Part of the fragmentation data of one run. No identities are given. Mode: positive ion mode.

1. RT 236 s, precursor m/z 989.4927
DOMINANT, 70-100%: 440.2473
MINOR, 10-30%: 212.0993,229.1522,441.2515,550.2512,989.5002
TRACE, 0-10%: 184.1079,437.1629,442.2531,522.2481,532.2429,551.2578,761.3444,762.3692,972.4732

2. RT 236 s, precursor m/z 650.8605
DOMINANT, 70-100%: 229.1534,231.0958
MAJOR, 30-70%: 230.1106
MINOR, 10-30%: 232.0966,327.1332
TRACE, 0-10%: 86.0928,120.0809,136.0759,171.1091,197.1292,215.1380,226.1166,230.1518,233.0989,244.1265,256.1581,263.1384,292.1709,299.1351,328.2254,330.1634,391.2302,392.2309,426.2039,455.2811,468.2586,582.3127,650.8625

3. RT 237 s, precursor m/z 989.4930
DOMINANT, 70-100%: 440.2484
MINOR, 10-30%: 212.1046,441.2563,550.2505,989.5042
TRACE, 0-10%: 204.0873,229.1536,230.1553,244.1241,245.1275,288.1402,318.1654,423.2193,437.1644,442.2622,522.2537,523.2640,551.2495,649.3079,744.3352,761.3518,762.3622,842.6076,917.0199,950.3904,966.7969,972.4528,981.2429

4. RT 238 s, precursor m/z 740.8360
DOMINANT, 70-100%: 415.2329
MAJOR, 30-70%: 205.0961,211.1458
MINOR, 10-30%: 159.0903,188.0701,204.0794,213.1242,217.1191,244.1263,416.2362,740.8304
TRACE, 0-10%: 129.1039,136.0762,146.0671,159.1113,175.0826,186.1733,206.1013,212.1508,228.1689,229.1512,231.1038,233.1678,318.1306,546.2683,630.7734,642.3510,732.3368

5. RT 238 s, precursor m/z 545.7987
DOMINANT, 70-100%: 217.1312
MAJOR, 30-70%: 245.1262
MINOR, 10-30%: 143.1161,171.1111,218.1351,227.1008,246.1266,326.1697,351.2007,460.7455
TRACE, 0-10%: 118.0836,120.0776,129.1006,144.1199,199.1006,204.1313,219.1465,226.1198,231.1705,244.1332,316.1681,338.6833,339.1833,445.2427,450.2706,461.2529,471.2184,473.2359

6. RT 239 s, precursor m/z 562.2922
DOMINANT, 70-100%: 263.1364
MINOR, 10-30%: 166.0833,217.1325,226.1523,264.1393,536.2840
TRACE, 0-10%: 86.0962,112.0737,120.0749,122.0285,129.0992,155.0858,200.1365,202.1228,214.1524,215.1328,229.1473,245.1273,246.1283,286.1401,297.0844,326.1675,373.2194,389.2125,432.2304,481.2545,489.2329,537.2812

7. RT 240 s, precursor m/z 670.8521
DOMINANT, 70-100%: 358.1956
MAJOR, 30-70%: 201.1210,300.1895
MINOR, 10-30%: 173.1258,227.1006,283.1412,301.1924,359.1967,463.2507,634.3260
TRACE, 0-10%: 120.0792,136.0739,199.1035,202.1244,217.1314,228.1025,235.1418,245.1197,255.1674,261.1444,263.1360,270.1218,408.1910,435.2562,521.2615,635.3365,668.3317,669.3325

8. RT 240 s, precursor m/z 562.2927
DOMINANT, 70-100%: 263.1357
MINOR, 10-30%: 120.0813,264.1395
TRACE, 0-10%: 102.0523,129.1032,136.0715,166.0844,181.0925,209.0893,215.1406,217.1327,221.0900,226.1524,227.1084,227.1654,231.0956,231.1161,245.1308,265.1376,326.1721,342.1815,373.2238,374.1739,417.2500,418.7231,489.2407,536.2876,562.2916

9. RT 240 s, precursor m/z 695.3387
DOMINANT, 70-100%: 374.1698
MAJOR, 30-70%: 217.1330,227.1015,245.1293,326.1699,473.2369,695.3398
MINOR, 10-30%: 116.0695,169.1335,197.1278,199.1073,212.0997,213.1175,218.1326,223.1077,230.1105,246.1264,258.1068,298.1757,327.1821,356.1483,375.1729,445.2484,446.2399,451.2213,474.2384,549.2899,620.2935

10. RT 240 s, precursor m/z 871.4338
DOMINANT, 70-100%: 244.1295
MINOR, 10-30%: 428.2132,871.4315
TRACE, 0-10%: 147.0797,156.0439,164.0552,185.1811,190.1162,215.1369,217.1164,242.1639,243.1281,245.1205,263.1312,276.1134,357.1738,391.1966,429.1993,519.2888,539.3115,637.3029,647.2598,737.3751,750.3695,810.4194,811.4203,812.4155,851.7769

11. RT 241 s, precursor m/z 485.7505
DOMINANT, 70-100%: 185.1639,213.1571
MAJOR, 30-70%: 118.0866,130.0628,159.0889,183.1114,228.1337,229.1189,256.1442,284.1362,327.1989,399.1638
MINOR, 10-30%: 84.0443,133.0582,136.0714,186.1629,195.0779,244.0916,246.1482,328.2024,344.1486,353.1737,398.1776,416.1948
TRACE, 0-10%: 125.0699,184.1073,345.1487,400.1767

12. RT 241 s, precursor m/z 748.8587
DOMINANT, 70-100%: 263.1373
MAJOR, 30-70%: 277.0844
MINOR, 10-30%: 213.1186,264.1401
TRACE, 0-10%: 102.0553,166.0825,196.0550,217.1294,226.1560,228.1288,245.1291,259.0756,260.0658,278.0848,279.0880,326.1702,374.1629,392.1782,475.1973,493.2064,503.1899,504.2059,521.2054,588.2982,589.3011,714.3919,715.3876,748.8603

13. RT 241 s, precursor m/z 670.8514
DOMINANT, 70-100%: 300.1894,358.1942
MAJOR, 30-70%: 201.1195,227.0996,634.3213
MINOR, 10-30%: 136.0727,173.1263,245.1259,255.1665,261.1376,263.1347,301.1913,359.1947,435.2690,463.2503,635.3389
TRACE, 0-10%: 116.0732,130.0469,199.1033,202.1243,229.1527,230.1049,235.1356,244.1255,270.1222,360.1976,439.7320,668.3256

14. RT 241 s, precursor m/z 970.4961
DOMINANT, 70-100%: 644.3038,970.4969
MINOR, 10-30%: 284.1361,399.1606,513.2025,610.3260,645.3043,725.3559,726.3690,758.3381,853.4180
TRACE, 0-10%: 185.1646,187.1071,212.1039,246.1409,256.1372,263.1451,285.1349,327.1974,527.2302,646.3059,708.3436,759.3446,836.4122,854.4283,889.0782,953.5143,954.4642

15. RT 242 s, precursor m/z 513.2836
DOMINANT, 70-100%: 245.1105
MINOR, 10-30%: 171.1467,199.1435,246.1142,342.1794,455.2650
TRACE, 0-10%: 86.0966,102.0550,120.0798,126.0546,129.1028,148.0646,172.1510,195.1094,217.1349,227.1047,247.1190,343.1842,355.1541,358.2083,375.2260,425.2190,427.2733,428.2688,456.2757,472.2914,473.2915,486.2703

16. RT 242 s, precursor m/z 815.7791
DOMINANT, 70-100%: 217.1179
MINOR, 10-30%: 183.1436,186.0876,205.1125,230.1111,312.1949,478.2535,527.2758
TRACE, 0-10%: 116.0868,136.0742,159.1127,187.1099,218.1164,230.1506,260.1752,304.0964,314.1720,315.0850,351.2023,380.2018,465.7149,509.2054,528.2925,549.2943,558.7974,591.3428,673.3173,810.1539

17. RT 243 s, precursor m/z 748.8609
DOMINANT, 70-100%: 263.1364
MINOR, 10-30%: 196.0578,259.0732,264.1385,277.0826
TRACE, 0-10%: 166.0850,167.0829,185.0909,209.0898,213.0837,213.1232,230.1107,244.1318,245.1231,260.0558,278.0878,279.0844,374.1723,392.1838,503.1952,521.2014,588.3008,714.3832,748.8526

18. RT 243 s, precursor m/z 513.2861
DOMINANT, 70-100%: 245.1101
MINOR, 10-30%: 171.1475,246.1138,455.2615
TRACE, 0-10%: 102.0537,120.0798,129.1018,148.0541,172.1426,181.0932,199.1069,199.1426,217.1318,227.0981,342.1788,343.1804,355.1574,358.2092,375.2408,427.2678,456.2603,472.2912,473.2947,486.2695

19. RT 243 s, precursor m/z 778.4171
DOMINANT, 70-100%: 292.1250,421.1665
MAJOR, 30-70%: 778.4146
MINOR, 10-30%: 116.0674,136.0732,263.1388,275.0990,293.1332,310.2072,404.1467,617.2872,730.3787
TRACE, 0-10%: 144.0663,169.1297,181.0943,187.1044,229.1522,267.1206,303.1321,326.1682,352.1816,361.1858,568.3199,573.3274,632.3054,720.8829,731.3651,770.4277

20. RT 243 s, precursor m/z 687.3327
DOMINANT, 70-100%: 229.1538
MAJOR, 30-70%: 440.2516
MINOR, 10-30%: 212.1013,217.0792,230.1587,288.1171,441.2516
TRACE, 0-10%: 183.1468,184.1085,185.1125,213.1207,218.0811,245.1245,263.1399,286.1295,298.1727,309.1460,325.1892,343.1945,478.2249,516.1958,534.2157,553.3304,619.2735,647.2878,647.3143,679.3144,687.3293

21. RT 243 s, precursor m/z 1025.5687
DOMINANT, 70-100%: 827.4316,1025.5679
MAJOR, 30-70%: 781.4623,828.4271
MINOR, 10-30%: 782.4617
TRACE, 0-10%: 138.0547,155.0814,203.0786,229.1517,244.1254,245.1129,248.1210,263.1368,274.0901,356.1423,373.1567,455.2754,540.3154,583.3235,584.3342,653.3929,774.3513,821.2993,829.4300,902.0983,1017.0052,1018.0746,1022.4268

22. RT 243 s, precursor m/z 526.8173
DOMINANT, 70-100%: 229.1532
MINOR, 10-30%: 187.1060,230.1549
TRACE, 0-10%: 136.0738,143.1170,171.1116,171.1482,183.1467,211.1400,215.0965,231.1617,251.1432,441.7608,442.2659,494.2309

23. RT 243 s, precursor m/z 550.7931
DOMINANT, 70-100%: 230.1102
MINOR, 10-30%: 136.0718,231.1163,235.1470,245.1306,337.2225,365.2160
TRACE, 0-10%: 120.0643,129.0950,155.0763,183.1482,187.1111,201.1226,207.0990,213.0810,217.1357,218.1564,229.1550,236.1427,252.1326,263.1394,293.1343,326.1810,389.9341,399.1983,400.2164,408.1896,509.9319

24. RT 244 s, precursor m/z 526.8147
DOMINANT, 70-100%: 229.1536
MINOR, 10-30%: 230.1563
TRACE, 0-10%: 86.0961,143.1170,155.0816,171.1117,183.1474,187.1064,441.7644,523.3351,526.8125

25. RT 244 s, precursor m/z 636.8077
DOMINANT, 70-100%: 229.1525
MINOR, 10-30%: 212.1008,230.1560,440.2482,534.2207
TRACE, 0-10%: 120.0811,159.0730,167.0832,184.1059,185.0907,187.0691,201.1206,213.1207,217.1280,231.1535,263.1394,285.1254,314.1520,326.1731,332.1581,343.2025,353.1399,401.1897,441.2530,498.1993,500.2082,516.2103

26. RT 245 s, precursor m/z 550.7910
DOMINANT, 70-100%: 230.1124
MINOR, 10-30%: 136.0716,231.1087,235.1372,245.1266,263.1319,337.2212,360.1937,365.2166,399.2003
TRACE, 0-10%: 101.0685,110.0693,116.0728,129.1022,137.0729,155.0748,173.1246,183.1486,189.1315,229.1545,252.1315,264.1459,338.2188,342.1815,366.2249,441.2553,512.2826,527.7993

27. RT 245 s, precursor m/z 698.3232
DOMINANT, 70-100%: 229.1523
MAJOR, 30-70%: 440.2500
MINOR, 10-30%: 212.0981,217.0806,230.1552,263.1375,288.1165,415.2173
TRACE, 0-10%: 141.0924,169.1172,171.0763,189.0847,195.0750,217.1298,230.1081,280.1533,289.1239,401.1266,404.2240,441.2498,471.2127,534.2176,553.3163,564.7861,592.2702,601.2666,606.2646,698.3301

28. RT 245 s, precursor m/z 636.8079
DOMINANT, 70-100%: 229.1534
MINOR, 10-30%: 159.0770,212.1038,230.1553,440.2475,534.2162
TRACE, 0-10%: 130.0887,136.0731,166.0519,173.1225,183.1504,184.1042,185.0924,187.0710,213.1221,263.1386,265.1274,284.1245,302.1752,326.1699,343.1971,353.1434,419.1956,423.2269,441.2562,474.2258,500.2186,516.1971

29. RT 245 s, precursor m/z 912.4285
DOMINANT, 70-100%: 229.1526,440.2473
MAJOR, 30-70%: 441.2507
MINOR, 10-30%: 230.1582,343.1957,450.1933,666.2694,737.3040,738.3111,755.3926
TRACE, 0-10%: 143.1106,184.1022,212.1029,230.1179,270.1186,287.1299,344.1993,442.2471,451.1858,527.2896,551.2446,554.3348,709.3259,719.2975,720.2894,756.4012,903.4227,906.9749

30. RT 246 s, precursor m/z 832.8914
DOMINANT, 70-100%: 229.1519,440.2445
MAJOR, 30-70%: 441.2497
MINOR, 10-30%: 212.1003,230.1542,579.2401
TRACE, 0-10%: 212.1361,213.1071,233.1610,244.1259,261.1560,263.1402,292.1193,343.1944,358.1882,422.2386,423.2139,491.1697,553.3336,562.2064,580.2431,626.3077,755.3850,828.9157,829.3854,830.3908,831.3815,832.8881

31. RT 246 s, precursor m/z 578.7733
DOMINANT, 70-100%: 279.1318
MAJOR, 30-70%: 229.1527
MINOR, 10-30%: 136.0739,185.1617,213.1550,263.1367,280.1373
TRACE, 0-10%: 120.0801,129.0971,158.1361,183.1479,187.1125,199.1477,201.1180,211.1371,229.0932,230.1142,230.1558,233.1274,261.1254,340.6984,357.1617,377.2250,400.1599,456.6767,487.1966,504.2204,539.2587

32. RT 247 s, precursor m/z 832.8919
DOMINANT, 70-100%: 229.1525,440.2493
MINOR, 10-30%: 212.1003,230.1565,441.2521,579.2401
TRACE, 0-10%: 213.1037,292.1237,343.1949,491.1698,508.2094,534.2210,534.2524,553.3380,580.2473,647.3049,755.3964,832.8922

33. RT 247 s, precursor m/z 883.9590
DOMINANT, 70-100%: 244.1312
MAJOR, 30-70%: 229.1532,300.1913,440.2461,463.2542
MINOR, 10-30%: 136.0796,201.1212,230.1094,245.1234,435.2690,680.2973,707.3836,883.9664
TRACE, 0-10%: 154.0840,230.1544,264.1378,292.1320,357.2189,394.1699,413.2543,437.2061,464.2549,551.7333,582.2852,653.5389,696.3705,755.4046,792.9778

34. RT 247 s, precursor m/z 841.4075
DOMINANT, 70-100%: 229.1519,440.2472
MINOR, 10-30%: 230.1570,244.1293,441.2505,579.2371
TRACE, 0-10%: 212.0979,213.1024,213.1581,263.1354,264.1253,292.1293,341.1781,343.1934,462.2331,531.2621,553.3356,554.3340,561.2303,562.2333,580.2466,755.3876,755.4135,756.3936,824.8959,832.8977,833.3960,834.8752

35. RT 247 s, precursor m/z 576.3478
DOMINANT, 70-100%: 229.1526
MAJOR, 30-70%: 185.1635,213.1578,279.1321
MINOR, 10-30%: 280.1404
TRACE, 0-10%: 136.0745,177.1112,181.1010,186.1655,187.1055,209.1301,211.1370,213.0484,217.1341,230.0691,230.1632,270.1803,358.1304,360.1155,375.1965,405.2305,410.2412,426.2011,470.2827,470.7752,471.2919,504.2499,505.1973

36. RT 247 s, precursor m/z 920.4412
DOMINANT, 70-100%: 229.1516,440.2450,918.4734
MAJOR, 30-70%: 441.2519,737.3019
MINOR, 10-30%: 212.1038,230.1559,640.3641,641.3740,738.3020,755.3878,912.3981
TRACE, 0-10%: 101.0724,244.1218,263.1377,269.1302,442.2558,450.1958,454.2723,551.2501,647.2915,666.2613,702.2644,719.3307,756.3776,787.3922,905.1810,911.9365

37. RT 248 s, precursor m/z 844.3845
DOMINANT, 70-100%: 229.1518,440.2474
MINOR, 10-30%: 212.1023,230.1544,264.1324,441.2482,579.2393,755.3970,844.3885
TRACE, 0-10%: 244.1236,274.1122,292.1295,309.1476,343.1927,376.2240,393.1698,423.2258,442.2554,491.1781,553.3391,562.2236,580.2368,648.2999,676.3152,825.3962,832.9167,833.4044,833.9090

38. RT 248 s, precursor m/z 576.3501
DOMINANT, 70-100%: 185.1605,229.1511
MAJOR, 30-70%: 213.1555
MINOR, 10-30%: 186.1654,230.1526,279.1278
TRACE, 0-10%: 85.0482,116.0729,120.0823,136.0772,155.0788,168.0658,169.1275,171.1096,183.1436,198.0837,215.1434,229.1061,247.1016,270.1813,280.1320,470.2729,470.7775,479.7790,504.2033,505.1873,512.2842,576.3489

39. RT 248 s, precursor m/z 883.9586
DOMINANT, 70-100%: 244.1259,300.1896
MAJOR, 30-70%: 463.2506,883.9655
MINOR, 10-30%: 229.1508,230.1656,245.1272,435.2583,440.2498,707.3820
TRACE, 0-10%: 187.1079,201.1212,246.1409,263.1382,301.1994,303.1567,357.2018,409.1938,464.2579,559.2592,560.3104,652.8429,653.3522,679.3771,708.3795,734.3987,734.8910,783.2778

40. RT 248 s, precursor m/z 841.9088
DOMINANT, 70-100%: 229.1507,440.2469
MINOR, 10-30%: 441.2498,579.2404,580.2365
TRACE, 0-10%: 212.1020,217.1373,230.1558,244.1282,245.1333,264.1354,292.1274,323.1793,341.1862,343.1934,358.1745,365.1769,376.2091,443.2456,484.3222,508.2077,553.3250,755.3868,756.3743,832.8806,833.3984,834.3916,835.3903

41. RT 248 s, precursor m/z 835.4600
DOMINANT, 70-100%: 229.1527,440.2480
MINOR, 10-30%: 212.1012,230.1564,358.1953,441.2527,579.2450
TRACE, 0-10%: 258.1082,292.1278,323.1709,341.1764,343.1910,359.1944,423.2198,442.2454,491.1766,508.2010,534.2247,553.3405,562.2141,580.2351,640.3631,755.4002,831.4005,832.4008,832.9054,833.3951,835.4689

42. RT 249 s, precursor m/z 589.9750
DOMINANT, 70-100%: 201.1207,244.1260,300.1859
MAJOR, 30-70%: 217.1349,263.1352
MINOR, 10-30%: 147.0737,169.1333,173.1235,181.0928,185.1608,202.1245,227.0993,230.1098,245.1272,277.1538,286.1307,326.1690
TRACE, 0-10%: 110.0674,136.0733,171.1234,180.0966,226.1474,235.1379,246.1298,246.1499,264.1404,266.1548,374.1714

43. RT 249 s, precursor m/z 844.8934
DOMINANT, 70-100%: 229.1501
MAJOR, 30-70%: 440.2467
MINOR, 10-30%: 212.1003,231.1609,441.2478
TRACE, 0-10%: 143.1133,187.1033,230.1545,231.0970,244.1259,263.1466,264.1367,275.1026,292.1304,339.1988,392.1913,441.1966,442.2436,462.2203,491.1601,491.1964,521.2678,579.2316,580.2339,640.3501,755.3836,832.8800,834.3716

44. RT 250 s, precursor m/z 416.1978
DOMINANT, 70-100%: 136.0740,283.1412
MAJOR, 30-70%: 311.1367
MINOR, 10-30%: 120.0801,132.1004,197.1259,199.1058,227.1005,233.1241,243.1324,261.1186,284.1367,293.1237
TRACE, 0-10%: 84.0450,86.0943,102.0517,119.0452,137.0769,179.0798,228.1081,234.1346,245.1099,312.1396,313.1417,390.1655,391.1679,397.1791,408.1949

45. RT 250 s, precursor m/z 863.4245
DOMINANT, 70-100%: 863.4294
MINOR, 10-30%: 230.1087
TRACE, 0-10%: 120.0799,187.1045,217.1012,217.1184,229.1460,231.1131,234.0989,235.1068,302.1041,323.1677,324.1772,393.1853,413.2301,419.1944,440.2633,443.2299,548.2811,587.3688,640.3445,721.0530,734.9443,758.6845,781.0166,813.7334,838.4363,861.8758

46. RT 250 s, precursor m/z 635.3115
DOMINANT, 70-100%: 279.1326
MINOR, 10-30%: 136.0697,213.1233,229.1484,280.1348
TRACE, 0-10%: 86.0933,120.0671,121.1017,182.0756,197.1235,207.1111,215.1499,216.0964,230.1573,233.1289,242.1460,244.1281,281.1456,341.1039,358.1374,366.1601,408.1713,488.2400,539.2525,617.3002,618.2894,629.2470,633.3206

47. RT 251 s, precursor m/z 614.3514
DOMINANT, 70-100%: 215.1371,272.1568
MAJOR, 30-70%: 155.0812
MINOR, 10-30%: 136.0714,199.1793,254.1482,263.1387,273.1616,292.1245,385.2451,581.3667
TRACE, 0-10%: 127.0860,197.1278,213.1591,214.1523,216.1384,227.1714,229.1243,230.1105,235.1068,310.2082,367.2350,371.1858,391.2388,421.1675,437.2109,519.3047,534.2534

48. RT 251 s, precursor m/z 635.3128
DOMINANT, 70-100%: 279.1331
MINOR, 10-30%: 229.1576,280.1366
TRACE, 0-10%: 120.0850,136.0772,213.1138,215.1392,233.1373,234.1279,239.0927,254.1011,263.1404,276.1359,281.1356,286.1390,297.0514,313.1206,326.1797,374.2037,442.1852,443.1965,455.2534,499.2221,539.2519,572.2853,584.2222,618.3047,633.3162

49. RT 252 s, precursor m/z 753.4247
DOMINANT, 70-100%: 229.1528
MAJOR, 30-70%: 258.1061,753.4247
MINOR, 10-30%: 169.1327,197.1285,230.1095,230.1518,310.2128,409.2128,437.1971,454.2263,550.2841,567.3093
TRACE, 0-10%: 185.0964,217.1224,240.0945,263.1324,415.2248,416.2334,417.1976,436.2184,551.2912,568.3181,624.8794,625.3843,626.3780,686.4040,687.4041

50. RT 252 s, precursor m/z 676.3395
DOMINANT, 70-100%: 263.1359
MINOR, 10-30%: 104.0500,120.0798,166.0878,229.1478,264.1349,376.1663
TRACE, 0-10%: 132.1002,187.1039,191.0891,209.0820,225.1573,227.1627,231.1647,244.1332,245.1162,247.1338,276.1478,360.1844,371.1876,392.1959,421.2104,446.2868,491.2404,563.2940,574.2498,589.2904,676.3419

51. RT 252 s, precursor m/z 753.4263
DOMINANT, 70-100%: 229.1528,258.1064,753.4253
MAJOR, 30-70%: 437.1990
MINOR, 10-30%: 169.1320,197.1281,230.1112,230.1558,240.0968,310.2089,454.2251,550.2839,567.3100,568.3110,624.3292,624.8754,625.3734,744.4247,744.9161
TRACE, 0-10%: 241.0826,259.1074,338.1339,355.1662,409.2064,530.2919,551.2845,686.3929,745.4193

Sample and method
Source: Mus musculus
Acquired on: maXis
Preparation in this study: Fecal cultures exposed to bile acid conjugates, extracted, and analysed by LC-MS/MS on a Bruker maXis qTOF.
Method: LC-MS maXis
Treatment: Ile-conjugated bile acid
Material: fecal culture
Dose: 50 uM
Title: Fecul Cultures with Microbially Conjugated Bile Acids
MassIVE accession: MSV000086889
